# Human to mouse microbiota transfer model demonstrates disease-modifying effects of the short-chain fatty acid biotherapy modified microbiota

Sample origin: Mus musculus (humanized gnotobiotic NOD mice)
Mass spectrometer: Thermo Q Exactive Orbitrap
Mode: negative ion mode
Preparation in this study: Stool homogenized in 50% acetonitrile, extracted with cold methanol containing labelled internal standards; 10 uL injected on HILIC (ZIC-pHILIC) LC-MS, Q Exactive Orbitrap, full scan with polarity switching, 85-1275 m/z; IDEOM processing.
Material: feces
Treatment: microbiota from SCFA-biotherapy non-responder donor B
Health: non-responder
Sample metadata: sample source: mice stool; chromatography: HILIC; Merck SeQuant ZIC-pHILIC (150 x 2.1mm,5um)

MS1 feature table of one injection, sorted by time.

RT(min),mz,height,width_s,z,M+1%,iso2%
15.88,315.131,1.3e6,19,-,-,-
15.88,196.070,9.5e5,14,-,-,-
15.88,244.141,3.9e5,28,-,-,-
15.89,233.078,1.2e6,31,-,-,-
15.89,230.067,5.6e5,18,-,-,-
15.89,365.099,3.6e5,16,-,-,-
15.89,349.184,2.9e5,10,-,-,-
15.91,166.014,1.4e6,15,1,8,-
15.91,301.103,1.3e6,28,-,-,-
15.91,122.025,5.6e5,17,-,-,-
15.92,453.124,3.2e5,15,-,-,-
15.94,241.002,5.4e5,32,-,-,-
15.95,271.105,1.7e6,17,1,11,-
15.95,374.132,4.2e5,24,-,-,-
15.95,108.042,2.8e5,14,-,-,-
15.97,293.135,4.4e5,15,-,-,-
15.97,300.139,3.1e5,16,-,-,-
15.98,218.013,1.1e6,16,-,-,-
15.98,223.045,4.3e5,31,-,-,-
16.00,181.014,6.3e5,19,-,-,-
16.00,395.131,4.2e5,15,-,-,-
16.00,263.077,2.8e5,22,-,-,-
16.01,160.025,7.7e5,17,-,-,-
16.01,228.062,4.1e5,22,-,-,-
16.01,255.072,3.7e5,16,-,-,-
16.01,323.134,3.0e5,11,-,-,-
16.01,171.030,2.9e5,19,-,-,-
16.01,383.113,2.8e5,15,-,-,-
16.01,339.109,2.7e5,15,-,-,-
16.01,222.992,2.5e5,29,-,-,-
16.03,282.065,6.9e5,18,1,16,-
16.04,299.136,2.0e6,18,-,-,-
16.04,228.172,1.4e6,23,1,14,-
16.04,265.056,1.1e6,14,-,-,-
16.04,195.030,2.9e5,17,-,-,-
16.06,305.081,9.4e5,11,-,-,-
16.06,246.073,7.4e5,18,-,-,-
16.06,229.012,3.0e5,20,-,-,-
16.06,182.010,2.7e5,26,-,-,-
16.08,305.135,2.7e5,21,-,-,-
16.09,216.135,8.3e5,18,-,-,-
16.09,424.136,3.7e5,17,1,21,-
16.09,317.147,3.5e5,21,-,-,-
16.09,346.126,3.1e5,28,-,-,-
16.09,258.061,2.9e5,21,-,-,-
16.11,291.072,1.9e6,17,1,12,-
16.11,268.086,6.8e5,15,-,-,-
16.11,281.125,6.5e5,15,-,-,-
16.11,303.094,5.9e5,15,-,-,-
16.11,267.051,4.7e5,18,-,-,-
16.11,128.017,3.8e5,18,-,-,-
16.11,246.146,2.6e5,16,-,-,-
16.12,232.028,2.2e6,18,1,10,-
16.12,349.161,1.0e6,40,1,18,-
16.12,116.017,4.9e5,18,-,-,-
16.12,231.135,3.6e5,16,-,-,-
16.12,375.152,2.9e5,21,-,-,-
16.14,293.045,4.4e5,14,-,-,-
16.15,321.087,7.1e5,18,-,-,-
16.17,286.060,8.6e5,19,-,-,-
16.17,289.140,4.9e5,19,-,-,-
16.18,219.062,4.4e5,19,-,-,-
16.18,286.078,3.3e5,39,-,-,-
16.20,419.142,5.0e5,11,1,17,-
16.20,140.012,4.6e5,21,-,-,-
16.21,297.061,9.4e5,17,1,16,-
16.21,432.173,5.8e5,55,-,-,-
16.21,255.051,4.3e5,19,-,-,-
16.21,378.188,3.0e5,20,-,-,-
16.23,259.046,1.2e6,26,1,11,-
16.23,333.059,5.7e5,14,-,-,-
16.23,259.129,3.4e5,15,-,-,-
16.23,301.117,2.9e5,17,-,-,-
16.25,132.066,1.6e6,14,1,7,-
16.25,333.149,4.0e5,19,-,-,-
16.26,101.024,2.0e6,19,1,6,-
16.26,359.061,1.1e6,17,1,18,-
16.28,403.219,5.8e5,15,-,-,-
16.28,182.970,2.7e5,16,-,-,-
16.29,167.997,1.5e6,14,-,-,-
16.31,332.146,2.7e6,19,-,-,-
16.31,286.003,1.1e6,20,-,-,-
16.31,343.089,8.8e5,17,1,15,-
16.31,333.082,2.9e5,20,-,-,-
16.32,398.131,5.7e5,15,1,22,-
16.32,307.114,2.9e5,19,-,-,-
16.35,433.182,6.9e5,21,1,23,-
16.35,306.082,5.0e5,30,-,-,-
16.35,247.030,3.7e5,15,-,-,-
16.35,142.498,3.0e5,20,-,-,-
16.35,408.198,2.7e5,20,-,-,-
16.37,130.525,4.9e5,13,-,-,-
16.37,325.093,3.6e5,15,-,-,-
16.37,202.036,2.8e5,16,-,-,-
16.38,230.030,6.1e5,16,-,-,-
16.40,293.099,4.5e5,25,-,-,-
16.40,381.115,3.0e5,17,-,-,-
16.40,291.119,2.9e5,28,-,-,-
16.40,323.081,2.7e5,17,-,-,-
16.40,410.120,2.6e5,20,-,-,-
16.41,381.214,9.1e5,19,1,24,-
16.41,437.141,5.3e5,18,1,25,-
16.41,300.013,3.2e5,17,-,-,-
16.41,232.130,2.8e5,15,-,-,-
16.41,352.088,2.5e5,17,-,-,-
16.43,189.004,3.5e5,13,-,-,-
16.45,178.072,2.0e6,16,-,-,-
16.45,298.081,1.1e6,14,-,-,-
16.45,315.131,9.5e5,20,1,14,-
16.45,332.111,4.7e5,31,-,-,-
16.46,282.107,5.0e5,12,-,-,-
16.46,301.103,3.6e5,14,-,-,-
16.46,389.167,3.2e5,40,-,-,-
16.48,260.034,1.4e6,15,1,11,-
16.48,384.116,2.9e5,30,-,-,-
16.49,276.072,1.8e6,22,1,12,-
16.49,436.193,3.9e5,15,-,-,-
16.49,274.104,2.7e5,20,-,-,-
16.49,103.011,2.5e5,8,-,-,-
16.51,95.986,2.1e6,51,-,-,-
16.51,322.077,9.6e5,18,-,-,-
16.51,389.131,7.7e5,18,1,16,-
16.51,451.193,4.6e5,19,-,-,-
16.51,161.952,2.6e5,46,-,-,-
16.52,327.083,1.4e6,15,-,-,-
16.52,324.149,3.7e5,24,-,-,-
16.54,203.067,1.6e6,16,-,-,-
16.54,161.009,2.7e5,17,-,-,-
16.55,295.130,4.4e5,15,-,-,-
16.57,131.035,4.4e5,19,-,-,-
16.58,90.971,1.7e6,56,-,-,-
16.58,367.198,1.6e6,16,1,19,-
16.58,464.199,1.4e6,17,1,20,-
16.58,261.145,1.1e6,17,-,-,-
16.58,254.862,3.0e5,44,-,-,-
16.60,274.141,9.8e5,18,-,-,-
16.60,182.931,9.0e5,67,-,-,-
16.60,270.073,5.2e5,17,-,-,-
16.61,220.887,1.2e6,46,-,-,-
16.61,200.942,5.5e5,57,-,-,-
16.61,187.025,3.7e5,15,-,-,-
16.61,202.119,3.7e5,17,-,-,-
16.64,503.161,8.5e5,75,-,-,-
16.64,347.109,7.0e5,20,-,-,-
16.64,364.172,4.6e5,39,-,-,-
16.64,204.913,3.6e5,70,-,-,-
16.66,198.905,1.3e6,45,-,-,-
16.66,133.022,5.7e5,14,-,-,-
16.66,133.028,5.0e5,9,-,-,-
16.66,469.203,3.8e5,24,-,-,-
16.66,170.970,3.7e5,13,-,-,-
16.66,360.116,3.0e5,16,-,-,-
16.68,451.328,8.2e5,76,-,-,-
16.68,138.941,8.2e5,75,-,-,-
16.68,216.916,4.1e5,40,-,-,-
16.68,331.126,3.7e5,17,-,-,-
16.68,424.136,2.7e5,19,-,-,-
16.71,353.072,1.2e6,26,-,-,-
16.71,118.958,9.1e5,54,-,-,-
16.71,162.947,7.1e5,58,-,-,-
16.71,163.025,3.1e5,31,-,-,-
16.72,90.972,1.6e6,5,-,-,-
16.72,154.915,7.2e5,39,-,-,-
16.74,236.861,1.0e6,38,-,-,-
16.74,260.905,5.5e5,36,-,-,-
16.74,316.079,4.6e5,15,-,-,-
16.77,193.035,1.6e6,30,1,7,-
16.77,713.473,6.4e5,114,-,-,-
16.77,280.013,4.1e5,15,1,20,-
16.77,302.147,3.1e5,17,-,-,-
16.78,247.130,1.6e6,28,1,13,-
16.78,172.917,1.2e6,77,-,-,-
16.78,156.939,4.7e5,47,-,-,-
16.78,348.105,4.3e5,19,-,-,-
16.78,133.006,3.8e5,6,-,-,-
16.78,677.496,2.9e5,80,-,-,-
16.78,289.115,2.8e5,13,-,-,-
16.80,513.329,5.1e5,89,-,-,-
16.80,715.471,2.6e5,111,-,-,-
16.81,141.973,2.6e5,56,-,-,-
16.83,255.075,1.0e6,14,1,14,7
16.83,432.136,5.0e5,20,-,-,-
16.83,239.101,3.4e5,14,-,-,-
16.84,273.061,1.4e6,15,1,13,-
16.84,238.888,2.5e5,57,-,-,-
16.86,345.214,7.7e5,18,1,19,-
16.87,318.094,2.3e6,17,-,-,-
16.87,194.997,3.3e5,14,-,-,-
16.87,356.050,3.1e5,15,-,-,-
16.87,283.081,2.7e5,17,-,-,-
16.91,446.189,3.0e5,24,-,-,-
16.94,158.543,3.5e5,18,-,-,-
16.94,319.097,3.4e5,17,-,-,-
16.95,189.051,6.1e5,15,-,-,-
16.95,306.113,5.6e5,15,-,-,-
16.95,279.016,4.6e5,27,-,-,-
16.95,307.115,3.3e5,16,-,-,-
16.95,360.135,2.9e5,16,-,-,-
16.95,452.331,2.7e5,63,-,-,-
16.98,487.305,1.5e6,161,1,30,-
16.98,241.002,1.3e6,16,-,-,-
16.98,275.088,7.0e5,16,1,17,-
16.98,394.183,5.3e5,28,-,-,-
16.98,418.182,3.2e5,16,-,-,-
17.00,289.152,1.4e6,16,1,17,-
17.00,253.038,1.1e6,15,1,11,-
17.00,217.035,4.5e5,16,-,-,-
17.01,335.092,2.9e5,16,-,-,-
17.03,307.072,7.1e5,18,-,-,-
17.03,544.188,2.9e5,31,-,-,-
17.03,145.098,2.5e5,25,-,-,-
17.04,277.140,7.3e5,21,-,-,-
17.04,714.476,3.3e5,62,-,-,-
17.06,317.116,1.1e6,16,-,-,-
17.06,317.084,8.9e5,8,-,-,-
17.06,377.086,7.4e5,16,-,-,-
17.06,263.115,3.4e5,17,-,-,-
17.06,343.089,3.4e5,15,-,-,-
17.06,455.058,3.0e5,13,-,-,-
17.07,233.114,4.3e5,13,-,-,-
17.07,351.038,3.8e5,29,-,-,-
17.07,182.013,3.3e5,16,-,-,-
17.09,375.115,1.3e6,21,1,20,-
17.09,345.153,8.3e5,14,-,-,-
17.09,393.058,8.0e5,15,1,14,20
17.09,489.302,4.9e5,155,-,-,-
17.09,657.281,3.5e5,11,-,-,-
17.10,243.062,2.7e6,15,1,11,-
17.10,90.971,1.7e6,5,-,-,-
17.10,299.029,1.0e6,15,-,-,-
17.10,299.136,7.0e5,19,1,13,-
17.10,673.255,6.7e5,11,1,39,-
17.10,397.209,6.3e5,16,-,-,-
17.10,283.055,5.0e5,17,-,-,-
17.10,392.178,2.6e5,18,-,-,-
17.12,579.226,8.3e5,9,1,31,-
17.12,280.050,2.6e5,16,-,-,-
17.13,665.214,8.2e5,38,-,-,-
17.13,371.218,5.6e5,367,-,-,-
17.13,317.197,5.1e5,16,-,-,-
17.13,390.146,3.7e5,21,-,-,-
17.15,450.209,1.0e6,20,-,-,-
17.15,317.218,4.3e5,12,-,-,-
17.15,259.023,3.8e5,12,-,-,-
17.15,515.124,3.7e5,27,1,34,-
17.15,267.017,3.6e5,25,-,-,-
17.16,130.033,7.4e5,14,-,-,-
17.18,291.156,6.1e5,16,-,-,-
17.18,347.121,2.9e5,10,-,-,-
17.20,438.125,5.6e5,24,1,27,-
17.20,333.141,3.7e5,15,-,-,-
17.20,336.094,3.4e5,20,-,-,-
17.20,666.216,3.1e5,33,-,-,-
17.21,322.078,1.7e6,16,1,15,-
17.21,740.494,4.4e5,143,-,-,-
17.23,400.147,8.3e5,16,-,-,-
17.26,304.078,7.2e5,18,-,-,-
17.26,191.020,3.4e5,19,-,-,-
17.26,331.198,2.8e5,23,-,-,-
17.27,325.107,1.6e6,14,1,14,-
17.27,348.105,7.4e5,14,-,-,-
17.30,451.191,5.8e5,39,-,-,-
17.30,827.267,2.9e5,34,1,38,13
17.32,260.077,3.3e5,17,-,-,-
17.35,276.072,4.4e5,19,1,17,-
17.35,189.088,2.8e5,27,-,-,-
17.36,361.100,3.4e5,25,-,-,-
17.36,175.036,3.2e5,13,-,-,-
17.38,275.136,8.5e5,14,1,12,-
17.38,226.035,5.5e5,13,-,-,-
17.38,333.095,2.5e5,26,-,-,-
17.40,423.198,4.3e5,19,-,-,-
17.40,351.098,3.0e5,18,-,-,-
17.41,446.188,2.7e5,19,1,26,-
17.43,420.155,2.5e6,28,1,18,6
17.43,251.140,4.7e5,21,1,16,-
17.43,307.060,4.4e5,17,1,16,-
17.44,398.192,5.3e5,16,-,-,-
17.44,276.120,4.5e5,16,1,15,-
17.46,182.997,3.0e5,19,-,-,-
17.46,411.108,2.8e5,18,-,-,-
17.47,318.095,4.3e5,20,-,-,-
17.49,381.108,2.6e6,18,1,15,-
17.49,190.051,4.0e5,20,-,-,-
17.57,479.199,6.7e5,29,-,-,-
17.57,341.109,5.3e5,17,1,14,-
17.57,278.045,3.9e5,14,-,-,-
17.58,268.058,3.9e5,14,-,-,-
17.61,275.088,1.2e6,14,1,11,-
17.61,261.146,4.8e5,32,-,-,-
17.61,258.062,2.8e5,26,-,-,-
17.61,198.041,2.7e5,31,-,-,-
17.63,188.020,5.0e5,13,-,-,-
17.63,351.039,2.9e5,18,1,18,-
17.64,241.059,4.2e5,15,-,-,-
17.64,375.152,3.2e5,22,-,-,-
17.64,243.062,2.6e5,16,-,-,-
17.66,261.073,1.2e6,18,1,11,-
17.66,436.193,4.0e5,17,-,-,-
17.67,548.173,2.5e5,16,-,-,-
17.69,319.162,1.2e6,15,1,16,-
17.69,225.086,1.0e6,14,1,9,-
17.69,213.007,8.1e5,21,-,-,-
17.69,456.136,6.4e5,18,1,20,-
17.69,331.079,4.8e5,15,1,14,-
17.69,323.146,3.7e5,53,-,-,-
17.69,306.037,2.7e5,15,-,-,-
17.71,233.114,1.5e6,16,1,9,-
17.72,251.023,6.4e5,13,1,11,-
17.75,305.034,2.0e6,16,-,-,-
17.75,372.105,8.7e5,15,1,16,-
17.77,514.324,1.0e6,196,1,33,7
17.77,422.178,3.7e5,23,1,14,-
17.78,205.035,5.1e5,19,-,-,-
17.80,283.093,2.8e5,15,-,-,-
17.81,454.205,1.9e6,22,-,-,-
17.81,241.012,1.4e6,14,1,7,-
17.83,534.157,2.9e5,20,1,27,-
17.85,377.168,3.7e5,18,1,17,-
17.85,276.072,3.0e5,21,-,-,-
17.86,358.089,5.8e5,19,1,13,-
17.86,260.125,5.0e5,15,-,-,-
17.88,219.098,3.4e5,13,-,-,-
17.91,246.062,9.5e5,15,1,7,-
17.91,325.071,4.2e5,23,1,26,-
17.91,455.209,4.1e5,20,-,-,-
17.91,305.147,3.3e5,14,-,-,-
17.94,369.067,6.3e5,18,1,12,-
17.94,386.084,3.1e5,26,1,14,-
17.96,289.068,5.0e5,16,1,13,-
17.99,237.040,2.6e5,21,-,-,-
18.00,178.965,8.5e5,13,-,-,-
18.02,274.057,7.9e5,16,1,12,-
18.02,152.986,6.2e5,13,-,-,-
18.02,288.131,3.4e5,13,-,-,-
18.02,249.004,2.7e5,20,-,-,-
18.05,423.125,4.9e5,17,1,19,-
18.16,243.018,1.2e6,19,-,-,-
18.16,225.007,6.7e5,15,1,6,5
18.16,199.969,2.6e5,15,-,-,-
18.17,172.958,2.7e5,55,-,-,-
18.19,381.108,5.3e5,21,1,14,-
18.21,359.124,9.6e5,19,1,21,-
18.24,96.960,1.1e6,11,-,-,-
18.24,339.087,3.9e5,14,-,-,-
18.27,244.166,1.0e6,30,-,-,-
18.28,390.151,2.7e5,25,-,-,-
18.33,318.094,3.4e5,18,-,-,-
18.35,168.981,1.0e6,14,-,-,-
18.39,96.960,2.2e6,9,-,-,-
18.39,304.079,2.6e5,13,-,-,-
18.41,357.140,5.1e5,17,-,-,-
18.42,253.002,3.4e5,16,-,-,-
18.44,96.970,7.5e5,43,-,-,-
18.44,244.046,6.6e5,21,1,11,-
18.44,189.040,3.1e5,15,-,-,-
18.46,262.057,8.0e5,20,1,12,-
18.46,241.002,4.1e5,19,-,-,-
18.47,230.999,1.1e6,17,1,19,16
18.47,212.989,9.1e5,16,1,16,17
18.47,205.035,4.5e5,18,-,-,-
18.47,294.993,3.4e5,28,-,-,-
18.47,297.064,2.8e5,17,-,-,-
18.47,344.073,2.5e5,28,-,-,-
18.49,87.008,2.9e5,22,-,-,-
18.50,111.009,8.8e5,28,1,8,-
18.50,191.013,6.1e5,18,-,-,-
18.56,390.115,6.5e5,29,1,16,-
18.63,129.019,1.4e6,16,1,7,-
18.63,281.031,8.6e5,20,-,-,-
18.66,88.988,4.4e5,5,-,-,-
18.69,279.018,9.0e5,18,-,-,-
18.69,182.997,5.5e5,15,-,-,-
18.69,268.046,3.3e5,19,-,-,-
18.69,337.078,2.6e5,17,-,-,-
18.70,301.023,4.1e5,18,1,10,-
18.70,198.992,3.4e5,17,-,-,-
18.72,220.976,5.7e5,22,-,-,-
18.72,136.940,4.5e5,23,-,-,-
18.72,358.089,3.7e5,32,1,17,-
18.77,118.942,1.9e6,24,-,-,-
18.77,88.988,8.7e5,12,-,-,-
18.78,194.927,1.1e6,11,-,-,-
18.78,376.099,8.0e5,20,1,22,-
18.78,157.014,4.1e5,14,-,-,-
18.78,260.041,3.7e5,17,1,8,-
18.78,285.028,3.6e5,17,-,-,-
18.78,208.976,3.1e5,13,-,-,-
18.78,235.046,3.0e5,10,-,-,-
18.80,152.917,8.6e5,24,-,-,-
18.80,98.956,5.8e5,19,-,-,-
18.80,355.034,4.3e5,14,-,-,-
18.81,216.909,6.4e5,15,-,-,-
18.83,158.934,4.6e5,33,-,-,-
18.84,264.018,4.6e5,17,-,-,-
19.03,138.971,8.1e5,15,-,-,-
19.11,349.161,8.3e5,20,1,15,-
19.11,317.051,7.3e5,18,1,15,-
19.13,344.073,2.9e5,15,1,13,-
19.19,259.013,4.5e5,15,1,8,-
